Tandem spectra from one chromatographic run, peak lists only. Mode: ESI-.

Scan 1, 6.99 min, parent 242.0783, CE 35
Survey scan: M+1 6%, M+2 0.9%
78.9574 100
96.9679 4
121.9532 5
152.9938 13
153.9977 9
168.0414 37
169.0454 52
172.0074 7
174.9772 5

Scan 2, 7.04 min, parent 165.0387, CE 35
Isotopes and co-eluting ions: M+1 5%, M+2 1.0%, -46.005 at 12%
59.0124 6
71.0121 4
72.9915 11
75.0072 100
85.0280 5
87.0072 7
89.0228 3
99.0072 4
129.0176 24
147.0286 3
165.0388 65

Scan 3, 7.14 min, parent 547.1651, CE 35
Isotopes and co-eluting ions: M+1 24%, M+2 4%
71.0122 5
85.0085 3
85.0276 3
89.0228 3
113.0227 22
115.0190 3
125.0226 3
127.0194 2
145.0297 8
157.0298 13
169.0301 6
187.0401 15
205.0511 6
217.0502 4
247.0618 19
277.0718 9
307.0826 26
367.1038 100

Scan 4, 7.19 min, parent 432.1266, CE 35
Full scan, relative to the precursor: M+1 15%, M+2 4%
79.9555 4
124.0057 100
145.0600 8

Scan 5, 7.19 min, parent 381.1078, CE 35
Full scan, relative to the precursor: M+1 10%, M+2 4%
79.9556 4
124.0057 100

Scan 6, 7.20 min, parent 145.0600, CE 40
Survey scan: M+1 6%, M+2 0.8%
57.0329 22
58.0044 9
59.0123 92
71.0122 64
72.9915 41
75.0072 85
83.0123 14
85.0278 91
87.0071 100
89.0225 29
101.0224 20
101.0706 9
103.0378 11
111.0069 24
127.0384 12
129.0175 34
129.0541 31
130.0379 22

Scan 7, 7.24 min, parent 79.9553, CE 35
79.9558 100

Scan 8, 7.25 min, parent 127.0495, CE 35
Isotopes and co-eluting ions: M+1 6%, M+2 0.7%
54.0580 4
57.0330 21
58.9923 95
67.0174 57
68.9940 100
71.0121 15
72.9916 10
73.0277 6
83.0122 17
83.0310 8
85.0165 4
85.0277 26
87.0070 9
111.0070 9

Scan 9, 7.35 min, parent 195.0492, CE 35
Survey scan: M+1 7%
59.0123 3
71.0123 6
72.9915 7
75.0072 100
85.0279 7
87.0071 21
89.0227 9
99.0071 12
101.0228 2
129.0176 54
159.0286 5
177.0390 7
195.0493 64

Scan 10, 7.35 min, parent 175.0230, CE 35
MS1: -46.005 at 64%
59.0122 6
71.0123 31
72.9913 4
73.0278 4
85.0278 2
87.0071 53
112.9863 3
113.0590 4
115.0020 100
115.0382 3
157.0492 3
175.0232 24

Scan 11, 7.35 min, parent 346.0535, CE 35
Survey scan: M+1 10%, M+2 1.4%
78.9574 100
96.9680 36
134.0455 15
138.9785 2
150.9784 5
211.0000 2
346.0542 5

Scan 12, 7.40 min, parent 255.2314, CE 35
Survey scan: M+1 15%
52.9936 1
66.9861 1
103.0791 1
108.1017 1
115.9271 1
124.0064 1
140.8188 1
255.2316 100

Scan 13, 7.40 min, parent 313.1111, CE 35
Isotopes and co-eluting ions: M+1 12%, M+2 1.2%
125.0340 3
127.0497 19
128.0336 6
145.0601 100
279.0458 2

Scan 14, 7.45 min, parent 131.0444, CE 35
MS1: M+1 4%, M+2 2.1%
54.9682 7
56.0863 6
71.0122 57
72.9911 10
115.0017 100
115.0382 10
115.9188 24
116.0226 11

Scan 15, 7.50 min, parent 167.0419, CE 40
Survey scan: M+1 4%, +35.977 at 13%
68.9942 13
72.0074 6
79.9557 15
80.9549 3
81.0203 4
81.9893 2
82.0281 6
99.0069 3
100.0387 14
102.0546 8
122.0208 2
125.0338 2
127.0496 36
128.0336 17
147.9995 1
149.0316 2
150.0154 51
167.0422 100

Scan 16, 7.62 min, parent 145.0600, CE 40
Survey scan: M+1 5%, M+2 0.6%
57.0329 21
59.0123 90
71.0121 52
72.9914 38
75.0071 72
83.0119 21
85.0277 82
86.0311 14
87.0070 82
89.0228 27
101.0225 17
102.0545 12
103.0387 16
103.0575 100
111.0070 25
117.0167 12
129.0174 53
129.0538 19

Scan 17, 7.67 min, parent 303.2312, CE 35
120.9207 87
149.0842 94
184.9738 92
258.8938 100

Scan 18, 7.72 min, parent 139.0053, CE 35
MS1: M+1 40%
73.0279 60
78.9575 100
113.9326 9
135.0678 5

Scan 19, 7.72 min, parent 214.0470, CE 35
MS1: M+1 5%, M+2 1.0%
78.9574 64
140.0100 100
152.9941 24
171.0048 3
214.0470 42

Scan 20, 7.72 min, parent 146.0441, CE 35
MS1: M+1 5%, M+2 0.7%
85.0279 4
102.0544 100
128.0336 42
146.0441 44

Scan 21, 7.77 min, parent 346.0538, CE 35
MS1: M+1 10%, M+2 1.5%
78.9575 100
96.9680 35
134.0455 14
138.9783 2
150.9781 5
211.0008 2
346.0538 4

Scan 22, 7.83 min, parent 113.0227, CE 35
71.0123 100
71.0485 25
87.0071 15
94.0875 7

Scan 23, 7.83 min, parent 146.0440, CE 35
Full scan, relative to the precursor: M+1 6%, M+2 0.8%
102.0544 28
103.0576 100
129.0371 64

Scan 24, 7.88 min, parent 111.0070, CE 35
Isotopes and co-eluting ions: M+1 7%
50.1971 8
51.3662 9
57.0326 15
58.1396 9
68.9941 100
79.6228 10
81.6392 11
85.0278 91
88.6550 12
99.1622 11

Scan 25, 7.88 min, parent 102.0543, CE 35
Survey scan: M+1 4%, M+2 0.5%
102.0544 100

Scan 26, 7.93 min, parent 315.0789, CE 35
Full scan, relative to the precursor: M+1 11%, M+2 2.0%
102.0543 18
128.0336 23
146.0441 100
168.0261 31
186.0237 5
253.0666 2
279.0454 4
297.0567 3

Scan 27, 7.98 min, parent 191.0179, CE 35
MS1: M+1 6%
57.0329 3
71.0121 3
85.0279 34
87.0071 62
101.0226 3
111.0071 100
129.0177 7
191.0177 7

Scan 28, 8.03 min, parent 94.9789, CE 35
76.9684 100
94.9789 43

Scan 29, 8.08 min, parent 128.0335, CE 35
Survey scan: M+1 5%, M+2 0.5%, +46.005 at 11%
52.3451 2
52.6379 2
53.4134 2
57.8017 2
75.2373 2
79.1918 2
82.0280 3
82.3103 2
107.6011 2
114.6091 2
123.5836 2
128.0336 100

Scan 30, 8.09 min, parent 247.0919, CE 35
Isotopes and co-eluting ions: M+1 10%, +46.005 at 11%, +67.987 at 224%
72.0074 3
74.0231 25
85.0389 3
113.0701 4
118.0494 31
123.0546 2
128.0337 100
141.0651 64
141.1016 3
146.0438 10
156.0612 2
167.0446 15
185.0551 49
185.0916 9
192.1391 2
211.0695 4

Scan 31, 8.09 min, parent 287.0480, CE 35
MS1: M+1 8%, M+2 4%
88.0387 15
115.0020 6
132.0285 100
172.0087 3

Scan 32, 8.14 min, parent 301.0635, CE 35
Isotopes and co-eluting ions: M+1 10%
78.9574 3
88.0388 14
102.0543 2
115.0018 5
128.0335 4
132.0285 100
146.0442 12
168.0263 4
186.0239 7

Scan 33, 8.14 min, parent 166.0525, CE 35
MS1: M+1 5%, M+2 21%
78.9577 1
79.9557 34
80.9636 2
166.0527 100

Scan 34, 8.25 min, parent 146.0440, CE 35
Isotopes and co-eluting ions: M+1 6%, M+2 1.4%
102.0544 100
128.0336 52
146.0440 43

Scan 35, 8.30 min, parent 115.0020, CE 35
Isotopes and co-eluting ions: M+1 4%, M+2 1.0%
54.9331 3
60.9912 4
66.9142 3
71.0122 8
73.0279 100
97.9416 4
99.0071 9
99.0993 4
99.9241 27

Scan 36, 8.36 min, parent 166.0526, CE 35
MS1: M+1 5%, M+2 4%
68.6347 4
68.8625 4
78.9575 100
81.9514 22
100.0388 10
119.7317 5
120.6100 4

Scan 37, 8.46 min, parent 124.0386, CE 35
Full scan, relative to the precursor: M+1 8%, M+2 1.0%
90.6357 42
94.7306 42
97.0277 100
97.0394 44
107.2955 39

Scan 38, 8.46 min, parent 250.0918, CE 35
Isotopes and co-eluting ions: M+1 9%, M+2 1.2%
59.0124 20
68.0125 4
70.0283 100
71.0122 22
72.9915 4
73.0279 47
85.0279 15
86.0231 23
89.0228 20
94.0281 9
96.0440 12
100.0387 14
101.0228 5
110.0233 5
112.0387 60
124.0389 12
130.0494 7
142.0493 27

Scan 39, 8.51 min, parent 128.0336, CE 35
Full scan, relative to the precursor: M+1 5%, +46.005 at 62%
70.9301 1
82.0281 2
84.0437 1
115.9487 1
128.0336 100

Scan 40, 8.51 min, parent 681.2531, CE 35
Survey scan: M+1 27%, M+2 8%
59.0124 10
70.0282 41
71.0122 23
73.0279 20
86.0231 8
89.0228 46
94.0280 6
100.0387 11
101.0228 11
112.0387 100
119.0333 11
124.0387 15
130.0493 36
131.0335 6
142.0492 97
149.0437 26
154.0494 5
160.0597 14

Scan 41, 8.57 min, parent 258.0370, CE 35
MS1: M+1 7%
78.9575 66
80.0802 2
98.0230 2
171.0047 100
198.0069 3

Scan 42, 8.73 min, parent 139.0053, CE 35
73.0279 3
78.9574 100

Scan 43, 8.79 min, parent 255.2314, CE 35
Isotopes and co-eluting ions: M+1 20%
58.1430 1
68.8900 2
161.6736 1
255.2317 100

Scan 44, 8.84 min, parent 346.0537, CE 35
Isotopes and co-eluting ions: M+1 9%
78.9574 100
96.9680 45
135.0295 20
138.9784 3
150.9781 6
192.9886 2
211.0008 4
283.9067 4
303.9329 2

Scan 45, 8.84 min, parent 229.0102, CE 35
63.9246 4
66.8854 5
78.9574 49
96.9679 100
138.9784 17
141.0905 10
178.1231 5

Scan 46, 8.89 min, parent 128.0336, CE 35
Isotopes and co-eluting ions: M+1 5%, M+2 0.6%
79.9558 1
82.0282 4
84.0429 1
128.0336 100

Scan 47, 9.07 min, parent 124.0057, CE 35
59.8935 6
79.9558 39
80.0482 7
94.0280 7
96.0436 13
120.9915 7
124.0059 100

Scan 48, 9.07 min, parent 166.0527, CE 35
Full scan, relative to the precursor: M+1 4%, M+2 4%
79.9557 34
80.9635 3
166.0527 100

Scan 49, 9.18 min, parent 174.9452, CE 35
78.9575 100
158.9237 25

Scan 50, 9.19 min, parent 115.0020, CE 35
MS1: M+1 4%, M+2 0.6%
71.0122 100
71.0486 3
115.0020 13

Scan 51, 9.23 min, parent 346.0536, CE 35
51.0440 7
78.9575 100
96.9677 35
134.0457 16
136.1500 8
144.1272 8
155.9294 12
177.0423 9
200.1927 10
287.1670 9
297.0807 11

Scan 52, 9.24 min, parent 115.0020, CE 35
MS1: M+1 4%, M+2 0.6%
60.9913 8
73.0279 100
78.1047 7
99.9242 50

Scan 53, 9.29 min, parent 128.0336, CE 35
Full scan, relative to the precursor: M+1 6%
55.9407 1
79.9556 3
82.0283 3
84.0442 1
128.0336 100

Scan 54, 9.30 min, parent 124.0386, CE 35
56.7085 36
91.1687 100
97.0277 52
115.2277 40

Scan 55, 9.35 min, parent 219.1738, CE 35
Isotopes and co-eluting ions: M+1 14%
78.9574 3
84.0894 1
96.9675 1
98.9720 1
173.8870 1
200.9012 3
211.8499 1
217.0860 1
219.1740 100

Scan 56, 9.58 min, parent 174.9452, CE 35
78.9574 100
134.0333 2
158.9237 22

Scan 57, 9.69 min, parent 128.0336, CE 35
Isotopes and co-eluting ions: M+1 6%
54.9319 1
79.9557 2
82.0280 4
91.9808 1
128.0336 100

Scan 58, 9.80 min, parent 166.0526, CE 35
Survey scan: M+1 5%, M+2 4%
79.9557 34
80.9636 3
166.0527 100

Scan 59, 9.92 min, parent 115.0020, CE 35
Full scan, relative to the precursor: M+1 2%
56.9974 4
71.0122 100
71.0485 10
98.1266 5
115.0019 11

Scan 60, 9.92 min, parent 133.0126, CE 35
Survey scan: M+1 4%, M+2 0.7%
71.0122 41
72.9915 9
89.0228 8
115.0019 100
133.0125 36

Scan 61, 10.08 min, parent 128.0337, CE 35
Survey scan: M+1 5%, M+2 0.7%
70.0307 1
79.9556 2
90.9221 1
128.0336 100

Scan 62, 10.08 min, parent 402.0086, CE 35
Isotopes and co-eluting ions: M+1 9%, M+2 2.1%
78.9574 100
96.9677 4
110.0342 11
158.9237 49
272.9549 8
383.9983 6
402.0114 3

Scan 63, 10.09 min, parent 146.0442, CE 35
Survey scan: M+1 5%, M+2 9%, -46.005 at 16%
55.0770 4
78.9573 15
102.0543 100
128.0338 50
146.0439 40

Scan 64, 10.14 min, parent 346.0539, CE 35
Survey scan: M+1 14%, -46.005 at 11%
78.9573 100
96.9678 36
134.0451 21
216.2302 10
216.7978 9

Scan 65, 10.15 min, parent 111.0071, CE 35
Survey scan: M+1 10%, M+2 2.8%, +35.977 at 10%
68.9941 100
71.0874 13
72.9917 15
78.9243 12
85.0277 38

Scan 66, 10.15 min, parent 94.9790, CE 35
76.9684 100
94.9790 48

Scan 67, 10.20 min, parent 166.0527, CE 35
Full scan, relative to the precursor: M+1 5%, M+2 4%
75.0070 1
79.9557 34
80.9635 3
166.0526 100

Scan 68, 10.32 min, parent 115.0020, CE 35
59.0035 6
71.0123 100
71.0486 28
115.0015 14

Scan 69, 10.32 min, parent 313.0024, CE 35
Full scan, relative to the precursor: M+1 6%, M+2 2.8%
57.0329 10
67.0174 7
83.0123 10
85.0279 21
94.9789 10
99.0072 7
111.0072 51
120.9754 38
129.0176 100
138.9857 44
144.9946 25
155.0139 84
173.0244 48
178.9807 12
188.9846 50
232.9916 49
240.8706 11
251.0027 13

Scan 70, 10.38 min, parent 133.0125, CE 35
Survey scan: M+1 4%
71.0123 41
72.9915 10
89.0227 7
115.0020 100
133.0125 40

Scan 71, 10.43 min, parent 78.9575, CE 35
62.9624 1
78.9575 100

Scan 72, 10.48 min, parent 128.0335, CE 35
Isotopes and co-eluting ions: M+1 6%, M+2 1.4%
75.0253 1
82.0281 3
128.0336 100

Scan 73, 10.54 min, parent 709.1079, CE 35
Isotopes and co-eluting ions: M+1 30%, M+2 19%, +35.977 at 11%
84.9262 26
96.9583 100
272.0862 30
306.0755 31
589.3134 27
597.3238 26
623.8312 26

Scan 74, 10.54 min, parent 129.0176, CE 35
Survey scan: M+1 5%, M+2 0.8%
58.9923 6
68.9941 7
85.0278 100
129.0175 7

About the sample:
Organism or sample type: Homo sapiens
Instrument: Thermo Q Exactive Orbitrap
Study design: Primary NK cells from human blood and mouse spleen were profiled by metabolomics either freshly isolated or after 3 days of IL-2/IL-15 culture. The design compares naive and cytokine-activated NK cells.
Run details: material: primary NK cells from blood; treatment: IL-2 and IL-15 stimulation; time: day 3
Data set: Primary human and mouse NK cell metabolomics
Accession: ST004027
